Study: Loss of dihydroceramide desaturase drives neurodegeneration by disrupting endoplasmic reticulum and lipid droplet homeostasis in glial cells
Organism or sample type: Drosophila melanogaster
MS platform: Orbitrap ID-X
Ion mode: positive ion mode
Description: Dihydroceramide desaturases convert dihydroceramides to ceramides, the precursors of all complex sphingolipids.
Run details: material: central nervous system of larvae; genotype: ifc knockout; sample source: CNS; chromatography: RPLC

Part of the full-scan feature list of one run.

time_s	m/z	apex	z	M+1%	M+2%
78	204.123	9.5e5	1	10	-
78	203.183	8.7e5	1	5	-
78	302.196	8.5e5	1	15	-
78	485.064	5.7e5	1	16	4
78	284.889	4.8e5	-	-	-
78	262.907	4.5e5	-	-	-
78	246.206	2.9e5	1	16	-
79	538.981	2.6e5	-	-	-
79	630.596	2.3e5	-	-	-
79	365.105	5.2e6	1	14	2
79	222.889	9.4e5	-	-	-
79	423.064	9.3e5	1	12	32
79	456.720	8.2e5	-	-	-
79	398.761	7.6e5	-	-	-
79	280.847	7.2e5	-	-	-
79	396.764	6.1e5	-	-	-
79	338.806	5.8e5	-	-	-
79	340.803	5.5e5	-	-	-
79	282.844	4.8e5	-	-	-
79	514.679	4.6e5	-	-	-
79	430.697	4.5e5	-	-	-
79	256.821	4.3e5	-	-	-
79	458.717	4.3e5	-	-	-
79	454.723	4.2e5	-	-	-
79	432.694	4.1e5	-	-	-
79	516.676	4.0e5	-	-	-
79	342.847	3.7e5	-	-	-
79	400.759	3.7e5	-	-	-
79	422.788	3.6e5	-	-	-
79	572.637	3.6e5	-	-	-
79	254.824	3.6e5	-	-	-
79	574.634	3.3e5	-	-	-
79	490.652	3.3e5	-	-	-
79	314.779	3.3e5	-	-	-
79	364.829	3.2e5	-	-	-
79	488.655	3.2e5	-	-	-
79	216.196	3.1e5	-	-	-
79	224.886	3.0e5	-	-	-
79	480.747	2.8e5	-	-	-
79	372.738	2.7e5	-	-	-
79	632.593	2.7e5	-	-	-
79	482.744	2.6e5	-	-	-
79	220.935	2.5e5	-	-	-
79	512.682	2.5e5	-	-	-
79	316.776	2.5e5	-	-	-
79	346.222	2.5e5	-	-	-
79	306.871	2.5e5	-	-	-
79	374.735	2.4e5	-	-	-
79	598.661	2.3e5	-	-	-
79	258.818	2.3e5	-	-	-
79	382.767	2.3e5	-	-	-
79	428.700	2.3e5	-	-	-
80	302.829	5.4e5	-	-	-
80	304.826	3.6e5	-	-	-
80	206.894	3.6e5	-	-	-
80	288.860	3.1e5	-	-	-
80	460.783	3.2e5	-	-	-
80	390.799	2.8e5	-	-	-
80	518.742	2.6e5	-	-	-
80	450.754	2.3e5	-	-	-
80	216.923	2.9e6	1	2	34
80	410.856	9.4e5	-	-	-
80	244.871	6.9e5	-	-	-
80	402.824	5.6e5	-	-	-
80	400.827	5.2e5	-	-	-
80	538.799	4.7e5	-	-	-
80	536.802	4.6e5	-	-	-
80	342.869	4.5e5	-	-	-
80	470.812	4.5e5	-	-	-
80	604.790	4.4e5	-	-	-
80	606.787	4.3e5	-	-	-
80	468.815	4.0e5	-	-	-
80	528.771	4.0e5	-	-	-
80	596.758	3.6e5	-	-	-
80	392.796	3.4e5	-	-	-
80	526.773	3.4e5	-	-	-
80	664.745	3.0e5	-	-	-
80	344.866	3.0e5	-	-	-
80	586.729	2.7e5	-	-	-
80	654.717	2.7e5	-	-	-
80	208.891	2.6e5	-	-	-
80	246.868	2.5e5	-	-	-
80	594.761	2.4e5	-	-	-
80	433.093	2.4e5	-	-	-
80	732.733	2.3e5	-	-	-
80	458.786	2.3e5	-	-	-
80	214.006	2.3e5	-	-	-
81	226.951	4.2e6	1	3	1
81	420.885	1.4e6	1	6	30
81	488.872	9.6e5	1	7	32
81	352.898	9.5e5	-	-	-
81	546.831	7.4e5	1	7	57
81	556.860	7.3e5	1	8	32
81	478.844	6.7e5	-	-	-
81	412.853	6.4e5	-	-	-
81	624.847	5.7e5	-	-	-
81	614.819	5.3e5	-	-	-
81	312.858	4.8e5	-	-	-
81	480.841	4.7e5	-	-	-
81	682.806	4.2e5	-	-	-
81	254.899	4.1e5	-	-	-
81	692.835	3.5e5	-	-	-
81	616.816	3.5e5	-	-	-
81	569.314	3.3e5	-	-	-
81	674.774	3.0e5	-	-	-
81	672.777	2.8e5	-	-	-
81	684.803	2.8e5	-	-	-
81	354.895	2.7e5	-	-	-
81	750.793	2.7e5	-	-	-
81	613.341	2.6e5	1	27	-
81	448.833	2.5e5	-	-	-
81	232.917	2.4e5	-	-	-
81	516.820	2.4e5	-	-	-
81	740.765	2.4e5	-	-	-
81	300.905	2.3e5	-	-	-
81	574.779	2.3e5	-	-	-
82	430.914	1.2e6	1	8	-
82	219.083	9.7e5	1	6	-
82	362.926	8.9e5	-	-	-
82	498.901	6.6e5	1	8	-
82	322.887	4.0e5	-	-	-
82	566.889	5.5e5	-	-	-
82	634.876	3.2e5	1	9	-
82	272.186	8.2e5	1	15	-
83	481.262	4.6e5	1	20	-
83	525.288	4.2e5	1	23	-
83	316.212	4.5e6	1	17	1
83	437.236	4.3e5	1	21	-
83	393.210	4.2e5	1	17	-
83	476.307	3.1e5	1	21	-
83	520.333	2.7e5	1	29	-
84	217.105	6.2e6	1	9	1
84	261.131	5.1e6	1	10	1
84	305.157	1.8e6	1	12	-
84	349.183	6.0e5	1	15	-
84	239.149	5.7e5	1	10	-
84	365.157	2.9e5	1	16	-
84	497.236	2.7e5	1	20	-
84	432.280	2.7e5	-	-	-
84	409.183	2.4e5	1	15	-
84	541.262	2.3e5	1	21	-
85	321.131	3.9e5	1	11	-
85	453.210	2.6e5	1	25	-
85	277.105	6.1e5	1	11	8
85	233.079	6.0e5	1	8	-
87	384.772	2.4e5	2	57	-
91	215.125	1.8e6	1	10	1
91	330.228	7.8e5	1	17	1
91	526.361	5.3e5	2	58	-
91	391.780	4.5e5	2	46	-
91	228.232	4.3e5	1	15	-
91	300.199	3.1e5	2	34	-
91	231.099	2.8e5	1	11	9
92	599.390	1.8e6	1	34	6
97	273.167	8.5e5	1	13	-
97	613.406	5.0e5	1	35	7
97	223.090	3.2e5	1	13	4
98	362.876	2.2e5	-	-	-
98	882.568	5.7e5	1	52	15
98	334.238	2.8e5	1	20	-
99	441.788	1.2e6	2	51	-
102	430.243	5.0e6	1	23	3
102	331.209	3.4e5	1	14	-
102	242.917	3.2e5	-	-	-
104	440.863	3.3e5	-	-	-
111	372.243	2.7e5	1	27	-
112	471.073	1.3e6	1	22	47
112	593.409	2.5e5	-	-	-
112	267.001	2.3e5	1	11	47
113	205.079	4.1e6	1	1	5
113	206.083	4.7e5	1	6	6
113	418.881	5.4e5	-	-	-
113	220.935	4.2e5	-	-	-
114	308.028	2.9e5	-	-	-
114	636.432	2.8e5	1	37	10
116	592.406	7.0e5	-	-	-
116	548.379	1.1e6	1	30	6
116	576.411	4.5e5	1	35	-
117	504.353	1.2e6	1	27	5
117	532.384	7.8e5	1	33	6
118	460.327	4.9e5	1	27	4
119	488.358	8.4e5	1	28	5
121	713.422	7.1e5	1	39	10
122	583.377	4.8e5	2	73	-
122	296.118	2.3e5	1	25	-
124	246.243	3.3e5	1	14	-
130	460.269	1.4e7	1	29	5
130	415.211	7.5e6	1	27	4
130	502.316	3.5e6	1	31	6
130	432.238	1.6e6	1	26	4
130	488.301	1.5e6	1	29	5
130	516.332	1.0e6	1	34	6
130	459.249	3.4e5	1	14	-
130	346.222	2.9e5	-	-	-
130	458.254	2.3e5	1	20	20
132	270.316	6.1e5	1	17	2
136	551.298	3.2e5	1	26	4
137	595.324	1.1e6	1	31	6
137	612.351	3.0e5	1	34	6
137	639.350	1.2e6	1	32	7
